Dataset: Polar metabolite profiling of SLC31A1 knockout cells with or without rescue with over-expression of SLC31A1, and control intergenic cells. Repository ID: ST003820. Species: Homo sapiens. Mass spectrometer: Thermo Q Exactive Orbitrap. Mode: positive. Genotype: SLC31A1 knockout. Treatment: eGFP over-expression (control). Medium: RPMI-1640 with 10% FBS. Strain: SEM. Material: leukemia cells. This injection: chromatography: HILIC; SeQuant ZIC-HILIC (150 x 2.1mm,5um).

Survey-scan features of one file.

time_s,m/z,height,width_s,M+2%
13,98.071,2.3e7,9,-
13,101.071,1.2e7,9,-
13,97.076,9.0e6,9,11
13,140.082,8.2e6,9,-
13,117.066,5.0e6,9,-
13,154.097,4.8e6,9,-
13,155.093,4.2e6,9,-
13,113.071,3.6e6,9,-
13,170.092,3.4e6,9,-
13,115.087,3.4e6,9,-
13,156.077,3.2e6,9,-
25,85.076,2.5e7,12,-
25,103.087,6.7e6,18,-
37,85.076,2.0e7,9,-
37,103.087,6.0e6,9,-
47,137.082,9.3e6,6,17
47,140.082,7.1e6,6,-
47,110.071,6.6e6,6,-
47,136.087,5.5e6,6,11
47,154.097,5.3e6,6,-
47,163.098,4.4e6,7,-
47,179.093,4.2e6,6,-
47,155.093,4.1e6,6,-
47,193.108,3.7e6,6,-
47,139.098,3.3e6,6,-
47,152.082,3.3e6,6,-
47,181.108,3.3e6,6,-
47,167.093,3.3e6,6,-
57,85.076,1.3e7,9,-
64,103.087,4.4e6,12,-
75,85.076,1.3e7,8,-
80,98.071,8.5e6,11,-
83,103.087,5.5e6,15,-
85,112.087,3.3e7,6,-
85,73.076,3.0e7,6,-
85,98.071,2.0e7,5,-
85,137.082,1.3e7,6,13
85,140.082,1.1e7,6,-
85,101.071,1.1e7,6,-
85,110.071,1.0e7,6,-
85,151.098,9.5e6,6,6
85,122.071,9.1e6,6,-
85,97.076,8.1e6,6,-
85,154.097,7.3e6,6,-
85,136.087,6.7e6,6,13
85,155.093,6.7e6,6,-
85,117.066,6.1e6,6,-
85,163.098,5.8e6,6,-
85,179.093,5.5e6,6,-
85,126.103,5.3e6,10,-
85,193.108,5.2e6,6,-
85,139.098,4.9e6,6,-
85,113.071,4.9e6,6,-
85,126.066,4.8e6,6,-
85,166.097,4.6e6,6,-
85,170.092,4.6e6,6,-
85,167.093,4.5e6,6,-
85,149.082,4.5e6,6,16
85,128.082,4.2e6,10,-
85,181.108,4.2e6,6,-
85,156.077,4.2e6,6,-
85,152.082,4.2e6,6,-
85,115.087,4.1e6,6,-
85,169.108,4.0e6,6,-
85,168.113,3.9e6,6,-
85,138.103,3.6e6,6,-
85,165.113,3.6e6,6,-
85,220.119,3.6e6,6,-
85,131.081,3.5e6,6,-
85,145.097,3.5e6,6,-
85,197.103,3.4e6,6,-
85,127.087,3.3e6,6,-
85,87.092,3.3e6,8,-
85,141.077,3.3e6,6,-
85,194.104,3.3e6,6,-
85,164.093,3.2e6,6,-
85,208.119,3.2e6,6,-
85,130.097,3.2e6,6,-
91,85.076,1.4e7,5,-
91,101.071,7.9e6,6,-
91,103.087,6.0e6,5,-
91,97.076,5.6e6,6,-
95,902.395,8.7e6,10,16
95,790.563,8.4e6,27,-
95,627.535,7.1e6,19,18
95,904.591,7.0e6,19,-
95,885.368,5.2e6,10,15
95,836.547,4.9e6,13,-
95,838.561,4.0e6,18,-
96,806.570,3.7e7,19,-
96,809.589,3.5e7,21,-
96,832.585,3.0e7,19,-
96,835.604,1.8e7,22,-
96,837.620,7.4e6,24,-
96,856.585,5.6e6,17,-
96,87.399,5.3e6,11,-
96,854.569,4.6e6,14,-
96,792.590,4.4e6,19,-
96,830.569,3.7e6,19,-
96,858.600,3.6e6,17,-
99,391.284,1.7e7,14,-
99,149.023,4.3e6,17,-
99,804.554,4.1e6,17,-
101,834.600,3.5e7,22,-
101,704.525,6.6e6,21,-
101,85.076,6.3e6,6,-
101,768.590,6.1e6,24,-
101,84.507,5.9e6,6,-
101,794.568,5.1e6,25,-
101,722.507,3.9e6,14,-
101,798.599,3.4e6,25,-
102,732.554,1.1e8,24,-
102,758.570,7.5e7,22,-
102,808.585,6.9e7,21,-
102,810.600,6.7e7,24,-
102,782.569,3.8e7,21,-
102,784.585,3.7e7,22,-
102,836.615,1.9e7,22,-
102,768.553,1.8e7,27,-
102,730.539,1.3e7,21,-
102,780.555,1.2e7,19,-
102,84.509,1.0e7,25,-
102,766.537,9.2e6,24,-
102,794.605,8.3e6,24,-
102,756.554,8.3e6,19,-
102,796.621,6.9e6,25,20
102,838.631,6.2e6,24,-
102,792.554,6.0e6,25,-
102,744.590,6.0e6,25,-
102,800.616,5.2e6,22,28
102,770.567,5.1e6,27,-
102,766.574,5.0e6,22,-
102,678.475,4.5e6,16,-
102,796.584,4.2e6,22,-
102,87.623,4.2e6,27,-
102,81.394,3.8e6,22,-
102,676.455,3.7e6,14,-
102,634.452,3.7e6,16,23
102,361.222,3.6e6,14,-
104,706.538,2.7e7,24,13
104,744.554,1.4e7,27,-
104,862.628,3.4e6,25,-
104,774.636,3.2e6,19,-
106,760.585,2.9e8,25,14
106,786.601,1.7e8,25,-
106,772.585,1.5e7,24,-
106,184.073,1.3e7,25,-
106,718.538,7.0e6,24,-
106,720.553,4.5e6,25,-
106,716.559,3.2e6,27,-
107,788.616,1.3e8,27,13
107,393.286,9.9e7,17,3
107,703.575,7.7e7,22,11
107,376.259,4.2e7,17,3
107,734.568,3.2e7,25,10
107,746.569,2.9e7,27,15
107,163.075,2.3e7,21,-
107,774.601,1.5e7,27,12
107,746.606,1.1e7,27,17
107,814.631,1.1e7,27,30
107,343.154,9.8e6,17,-
107,752.559,8.9e6,27,22
107,769.557,7.7e6,27,-
107,718.574,7.5e6,25,-
107,84.507,7.2e6,17,-
107,701.558,6.7e6,19,-
107,813.683,6.1e6,36,-
107,724.528,5.9e6,25,18
107,750.541,5.3e6,27,-
107,84.620,4.7e6,24,-
107,675.543,4.1e6,17,-
107,772.621,3.8e6,24,-
107,731.606,3.5e6,19,-
107,84.619,3.3e6,25,-
109,530.288,6.4e6,16,-
109,352.160,5.3e6,14,-
109,650.439,3.9e6,19,-
109,87.398,3.7e6,22,-
110,366.285,4.3e7,14,3
110,315.122,3.7e7,16,3
110,332.149,2.6e7,16,-
110,421.317,1.1e7,16,-
110,118.065,6.7e6,17,-
110,474.010,3.4e6,14,-
112,149.060,1.1e8,16,-
112,105.033,5.3e6,14,-
114,524.371,1.0e7,19,-
114,320.243,9.7e6,13,-
114,311.185,6.2e6,11,-
114,218.139,6.1e6,13,-
114,522.356,4.6e6,17,-
115,228.196,8.6e6,17,-
115,360.180,8.4e6,21,-
115,316.212,4.8e6,13,-
117,496.340,6.4e6,19,-
117,152.107,6.4e6,13,-
118,224.164,3.2e6,13,-
120,264.078,1.2e7,11,32
120,243.109,6.9e6,10,-
120,251.185,6.3e6,10,-
120,245.124,6.3e6,14,-
121,335.106,5.0e7,10,6
121,160.043,4.0e7,10,4
121,176.070,2.3e7,10,-
121,380.164,1.2e7,10,-
121,297.130,8.8e6,11,-
121,357.088,8.7e6,10,-
121,329.157,6.6e6,13,-
121,361.183,6.4e6,14,-
121,202.119,6.4e6,11,-
121,327.141,5.3e6,14,-
121,159.113,5.1e6,13,-
121,159.076,4.3e6,14,-
121,275.135,3.4e6,11,-
123,274.201,4.5e8,13,1
123,170.117,2.3e8,13,-
123,242.175,9.2e7,11,1
123,85.076,6.4e6,8,-
123,413.189,5.3e6,16,56
123,111.080,4.4e6,13,-
123,476.307,3.6e6,11,-
123,438.267,3.5e6,10,-
125,432.280,4.6e6,11,-
125,315.141,3.4e6,14,-
126,228.159,1.3e8,10,-
126,226.180,1.8e7,8,-
126,213.098,1.3e7,11,-
126,244.191,1.2e7,8,-
126,388.254,7.7e6,8,-
126,401.189,6.2e6,11,-
126,193.143,4.8e6,8,-
126,369.163,4.7e6,13,-
126,487.224,4.6e6,10,-
126,126.055,3.5e6,8,-
126,322.209,3.4e6,8,-
126,433.216,3.3e6,14,-
126,170.056,3.2e6,13,-
128,459.068,2.2e7,10,9
128,169.072,1.8e7,8,-
128,233.124,1.2e7,8,-
128,344.228,9.2e6,8,-
128,201.098,8.2e6,8,-
128,126.066,7.9e6,13,-
128,99.055,5.1e6,14,-
128,274.151,4.3e6,13,-
128,559.256,3.3e6,10,-
129,239.149,2.0e7,8,-
129,199.082,1.2e7,10,-
129,285.130,1.2e7,10,44
129,253.104,1.2e7,10,-
129,231.109,1.1e7,10,-
129,317.157,9.8e6,8,-
129,371.165,9.6e6,8,-
129,271.115,8.0e6,8,-
129,300.202,7.0e6,6,-
129,389.189,6.0e6,10,-
129,190.119,5.9e6,11,-
129,302.196,5.8e6,6,-
129,394.241,5.6e6,8,-
129,241.104,5.1e6,8,-
129,263.135,4.7e6,6,-
129,283.175,4.7e6,6,-
129,256.175,4.5e6,6,-
129,288.142,4.3e6,8,-
129,359.166,4.2e6,19,-
129,349.183,4.0e6,10,-
129,355.147,4.0e6,13,-
129,210.098,3.7e6,8,-
129,445.052,3.7e6,8,-
129,305.157,3.7e6,10,-
129,273.130,3.5e6,10,-
129,285.118,3.4e6,8,-
129,473.222,3.2e6,10,-
131,192.159,2.4e7,14,-
131,443.198,1.1e7,10,-
131,357.163,1.0e7,10,-
131,325.137,5.3e6,11,-
131,515.230,4.1e6,11,-
131,222.032,4.0e6,13,33
131,357.150,3.2e6,11,-
133,118.086,3.8e6,140,-
136,85.076,5.3e6,11,-
139,326.378,4.6e6,40,-
141,195.123,4.6e7,19,-
141,298.347,7.0e6,43,-
141,137.071,4.9e6,14,-
145,114.091,1.2e7,14,-
145,73.076,8.9e6,11,-
145,98.071,6.5e6,11,-
145,101.071,4.4e6,11,-
145,117.066,3.5e6,11,-
149,85.040,7.5e6,19,-
149,327.139,6.7e6,30,-
149,221.124,3.3e6,24,-
150,114.066,6.3e6,30,-
150,167.081,4.1e6,18,-
150,270.315,3.8e6,34,-
152,243.106,1.6e7,22,-
155,172.133,1.1e7,24,-
155,125.071,7.9e6,19,-
155,189.098,6.8e6,24,-
157,157.072,1.6e7,26,-
157,332.331,4.5e6,48,-
161,151.096,2.8e7,19,-
161,168.123,6.1e6,19,-
161,187.082,5.4e6,27,-
166,399.171,5.2e6,50,-
166,304.300,4.6e6,40,-
166,315.139,4.0e6,37,-
168,124.087,1.1e7,6,-
168,111.092,4.4e6,6,-
168,126.103,3.2e6,6,-
171,111.055,7.6e6,14,-
171,229.104,3.4e6,34,-
173,83.060,1.5e7,8,-
174,202.180,4.4e6,24,-
174,157.061,3.4e6,19,-
177,158.117,4.7e6,21,-
179,137.071,4.7e6,21,-
181,155.081,5.1e7,18,-
182,83.060,4.2e7,8,6
182,250.201,2.4e7,21,-
182,100.076,2.2e7,16,-
182,85.076,1.4e7,8,-
182,112.087,1.4e7,6,-
182,73.076,1.4e7,6,-
182,98.071,1.1e7,6,-
182,246.170,8.4e6,27,-
182,101.071,7.2e6,6,-
182,114.091,7.1e6,21,-
182,103.087,6.6e6,6,-
182,137.082,6.2e6,6,-
182,140.082,5.8e6,8,-
182,110.071,5.6e6,6,-
182,166.097,4.8e6,29,-
182,122.071,4.5e6,6,-
182,218.175,4.3e6,21,-
182,154.097,3.3e6,6,-
182,167.093,3.2e6,14,-
184,123.055,3.1e7,13,-
189,97.040,7.1e6,11,-
190,97.076,9.0e6,14,-
190,144.982,7.8e6,24,46
190,141.066,7.5e6,22,-
190,417.021,7.1e6,22,8
192,136.087,8.1e6,26,-
192,85.076,6.7e6,6,-
198,130.086,4.3e6,18,-
198,148.097,3.7e6,21,-
200,187.071,3.6e6,21,-
206,311.074,3.5e7,17,2
208,289.092,5.8e7,19,2
208,127.039,4.3e7,19,1
208,204.123,3.9e6,51,-
209,171.113,5.6e6,140,-
211,185.092,1.9e7,19,-
214,127.086,4.7e6,37,-
216,232.154,3.2e7,32,1
216,118.123,1.6e7,10,-
216,199.080,8.7e6,19,-
219,113.071,5.8e7,17,-
219,145.072,1.9e7,19,-
220,116.045,4.9e6,19,-
220,73.040,3.3e6,19,-
222,99.055,2.7e7,6,-
222,466.908,1.3e7,27,-
222,95.060,5.3e6,19,-
224,118.123,2.1e7,14,-
224,85.076,1.4e7,11,-
224,124.087,1.2e7,13,-
224,103.087,5.5e6,13,-
225,122.071,3.7e6,19,-
227,99.055,3.9e7,10,-
227,170.081,1.7e7,17,4
227,157.072,3.3e6,27,-
228,143.081,5.3e7,17,-
228,450.933,2.5e7,27,12
228,125.071,9.3e6,21,-
228,171.076,7.8e6,41,-
228,81.045,4.3e6,16,-
230,127.050,8.6e6,29,-
235,98.071,4.6e6,6,-
240,175.082,3.9e6,16,-
241,446.981,9.6e6,56,-
241,353.116,3.3e6,52,-
244,481.048,6.3e6,8,-
246,172.060,3.9e6,21,-
249,99.055,1.9e7,8,-
251,81.045,1.2e7,14,-
252,445.978,5.6e7,56,-
252,157.061,7.1e6,43,-
252,447.973,6.7e6,56,-
252,139.050,3.9e6,22,-
252,122.071,3.7e6,17,-
254,255.043,8.6e6,10,-
260,143.081,2.9e7,24,-
260,220.118,1.4e7,92,-
262,257.077,3.8e6,56,-
263,136.062,2.2e7,14,-
268,255.043,6.0e6,6,-
